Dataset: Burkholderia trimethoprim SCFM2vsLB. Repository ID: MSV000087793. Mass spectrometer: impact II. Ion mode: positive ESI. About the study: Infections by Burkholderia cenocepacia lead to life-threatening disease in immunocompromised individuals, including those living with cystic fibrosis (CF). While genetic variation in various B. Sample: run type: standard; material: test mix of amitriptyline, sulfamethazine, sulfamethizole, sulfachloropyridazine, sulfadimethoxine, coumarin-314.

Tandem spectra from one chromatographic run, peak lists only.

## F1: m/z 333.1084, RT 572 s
strong (>30%): 268.0966 333.1108
medium (5-30%): 212.1066 280.0641 298.0754
